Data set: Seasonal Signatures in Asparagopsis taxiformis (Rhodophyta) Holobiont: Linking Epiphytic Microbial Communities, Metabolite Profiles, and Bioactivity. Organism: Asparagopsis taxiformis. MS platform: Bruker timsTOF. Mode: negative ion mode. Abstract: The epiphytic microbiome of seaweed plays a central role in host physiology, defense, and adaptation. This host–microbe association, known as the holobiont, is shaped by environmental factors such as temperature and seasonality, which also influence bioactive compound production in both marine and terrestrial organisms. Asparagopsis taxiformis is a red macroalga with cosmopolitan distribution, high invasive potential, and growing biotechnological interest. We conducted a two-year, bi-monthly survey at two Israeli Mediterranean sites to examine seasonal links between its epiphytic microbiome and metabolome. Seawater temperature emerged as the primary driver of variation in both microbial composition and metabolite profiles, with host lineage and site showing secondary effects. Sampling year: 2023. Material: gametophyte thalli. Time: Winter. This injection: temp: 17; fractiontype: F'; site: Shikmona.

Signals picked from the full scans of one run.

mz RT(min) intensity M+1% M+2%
374.689 4.24 2.2e3 - -
884.352 4.24 1.7e3 - -
886.350 4.24 1.7e3 - -
480.679 4.24 1.5e3 - -
420.717 4.26 1.4e3 - -
412.753 4.26 1.3e3 - -
416.750 4.28 1.4e3 - -
420.188 4.30 2.9e3 - -
476.730 4.30 2.2e3 - -
394.743 4.30 1.4e3 - -
352.751 4.30 1.4e3 - -
492.744 4.30 1.2e3 - -
494.742 4.32 2.6e3 - -
548.589 4.32 1.8e3 - -
195.067 4.32 1.7e3 - -
882.354 4.32 1.4e3 - -
522.586 4.32 1.3e3 - -
888.348 4.32 1.2e3 - -
524.669 4.34 2.3e3 - -
162.901 4.35 1.9e3 - -
474.735 4.35 1.6e3 - -
590.582 4.35 1.5e3 - -
566.576 4.37 3.3e3 - -
530.663 4.37 2.0e3 - -
618.559 4.37 1.8e3 - -
164.899 4.37 1.8e3 - -
418.760 4.37 1.4e3 - -
528.665 4.39 5.6e3 - -
932.338 4.39 4.2e3 - -
930.340 4.39 3.8e3 - -
934.336 4.39 3.6e3 - -
524.584 4.39 2.0e3 - -
596.572 4.39 1.9e3 - -
544.592 4.39 1.7e3 - -
188.906 4.39 1.6e3 - -
526.667 4.41 5.6e3 - -
568.573 4.41 5.0e3 - -
570.572 4.41 4.5e3 - -
616.559 4.41 4.1e3 - -
594.577 4.41 4.0e3 - -
614.562 4.41 3.4e3 - -
612.564 4.41 1.6e3 - -
928.343 4.41 1.5e3 - -
284.824 4.41 1.2e3 - -
564.579 4.41 1.2e3 - -
592.579 4.43 4.2e3 - -
444.657 4.43 4.2e3 - -
572.570 4.43 2.7e3 - -
424.673 4.43 2.5e3 - -
600.561 4.43 1.9e3 - -
420.758 4.43 1.8e3 - -
526.583 4.43 1.6e3 - -
314.797 4.43 1.4e3 - -
210.887 4.45 3.6e3 - -
442.659 4.45 3.2e3 - -
598.563 4.45 2.4e3 - -
316.795 4.47 3.1e3 - -
318.793 4.47 2.1e3 - -
463.672 4.49 1.4e3 - -
255.233 4.49 1.4e3 - -
352.849 4.49 1.2e3 - -
268.828 4.51 2.3e3 - -
506.591 4.51 1.8e3 - -
266.829 4.51 1.4e3 - -
802.445 4.53 4.7e3 - -
508.589 4.53 3.2e3 - -
760.453 4.53 2.1e3 - -
674.596 4.53 1.2e3 - -
810.437 4.56 4.1e3 - -
476.663 4.56 3.6e3 - -
510.587 4.56 3.5e3 - -
478.661 4.56 2.0e3 - -
195.103 4.56 1.5e3 - -
422.691 4.58 7.0e3 - -
512.653 4.58 2.8e3 - -
474.666 4.58 2.4e3 - -
424.688 4.58 2.1e3 - -
758.455 4.58 1.8e3 - -
510.655 4.58 1.6e3 - -
604.592 4.60 1.6e3 - -
103.004 4.60 1.1e3 - -
514.651 4.62 1.3e3 - -
676.595 4.64 2.0e3 - -
602.595 4.64 1.5e3 - -
434.773 4.64 1.4e3 - -
272.805 4.64 1.2e3 - -
526.785 4.64 1.1e3 - -
758.519 4.66 2.9e3 - -
756.521 4.66 2.3e3 - -
678.592 4.66 2.3e3 - -
760.517 4.66 2.2e3 - -
432.775 4.66 1.6e3 - -
314.816 4.68 4.3e3 - -
316.814 4.68 3.9e3 - -
306.829 4.70 5.4e3 - -
366.729 4.70 5.3e3 - -
364.731 4.70 5.2e3 - -
346.842 4.70 2.3e3 - -
302.833 4.72 4.8e3 - -
120.022 4.72 2.7e3 - -
362.733 4.72 1.8e3 - -
450.768 4.72 1.5e3 - -
188.905 4.72 1.4e3 - -
496.757 4.72 1.2e3 - -
228.914 4.74 2.6e3 - -
368.728 4.74 2.4e3 - -
382.743 4.74 1.3e3 - -
380.745 4.76 3.0e3 - -
378.747 4.76 2.9e3 - -
376.750 4.76 1.6e3 - -
392.746 4.76 1.4e3 - -
472.671 4.79 5.7e3 - -
242.176 4.79 4.3e3 - -
388.748 4.79 3.5e3 - -
308.823 4.79 2.2e3 - -
448.770 4.79 1.9e3 - -
420.774 4.79 1.5e3 - -
392.763 4.79 1.4e3 - -
591.613 4.81 6.7e3 - -
390.746 4.81 3.8e3 - -
230.913 4.81 2.1e3 - -
310.839 4.81 1.7e3 - -
471.683 4.81 1.5e3 - -
469.687 4.83 2.2e3 - -
318.847 4.83 2.1e3 - -
332.719 4.85 5.7e3 - -
151.040 4.85 1.8e3 - -
320.843 4.85 1.6e3 - -
418.760 4.85 1.5e3 - -
595.608 4.85 1.5e3 - -
593.611 4.88 4.7e3 - -
589.615 4.88 4.4e3 - -
116.894 4.88 4.2e3 - -
296.977 4.88 1.9e3 - -
386.750 4.88 1.5e3 - -
184.883 4.88 1.3e3 - -
422.892 4.90 4.4e3 - -
372.754 4.90 3.0e3 - -
114.896 4.90 2.9e3 - -
572.742 4.90 2.0e3 - -
420.894 4.90 2.0e3 - -
372.731 4.90 1.6e3 - -
587.617 4.90 1.5e3 - -
637.602 4.90 1.4e3 - -
224.876 4.90 1.2e3 - -
374.753 4.92 3.5e3 - -
276.818 4.92 2.3e3 - -
325.886 4.92 1.4e3 - -
639.600 4.92 1.3e3 - -
340.904 4.94 3.8e3 - -
344.900 4.94 3.7e3 - -
412.685 4.94 3.3e3 - -
255.233 4.94 1.2e3 - -
570.690 4.97 3.0e3 - -
568.692 4.97 1.9e3 - -
596.742 4.97 1.8e3 - -
573.603 4.97 1.3e3 - -
430.829 4.99 5.4e3 - -
572.688 4.99 2.9e3 - -
396.821 4.99 1.7e3 - -
480.833 4.99 1.4e3 - -
556.675 5.01 4.4e3 - -
178.051 5.01 3.3e3 - -
538.700 5.01 3.2e3 - -
394.824 5.01 2.8e3 - -
536.702 5.01 2.4e3 - -
474.750 5.01 2.3e3 - -
476.749 5.01 2.2e3 - -
574.685 5.01 2.2e3 - -
346.779 5.01 1.9e3 - -
144.965 5.01 1.8e3 - -
392.826 5.01 1.7e3 - -
482.830 5.01 1.6e3 - -
404.763 5.01 1.6e3 - -
376.831 5.03 5.5e3 - -
380.827 5.03 4.8e3 - -
676.596 5.03 2.7e3 - -
678.593 5.03 2.3e3 - -
540.699 5.03 2.2e3 - -
310.094 5.03 2.2e3 - -
674.598 5.03 1.8e3 - -
576.683 5.03 1.6e3 - -
512.747 5.06 4.0e3 - -
518.740 5.06 3.2e3 - -
320.964 5.06 2.6e3 - -
154.124 5.06 2.2e3 - -
322.839 5.06 2.1e3 - -
145.014 5.06 1.5e3 - -
558.604 5.06 1.4e3 - -
560.602 5.09 6.2e3 - -
566.595 5.09 5.3e3 - -
366.748 5.09 4.4e3 - -
162.920 5.09 1.7e3 - -
370.744 5.11 4.0e3 - -
324.837 5.11 1.6e3 - -
496.671 5.11 1.5e3 - -
536.824 5.14 4.9e3 - -
390.865 5.14 2.4e3 - -
580.814 5.14 2.1e3 - -
354.965 5.14 2.0e3 - -
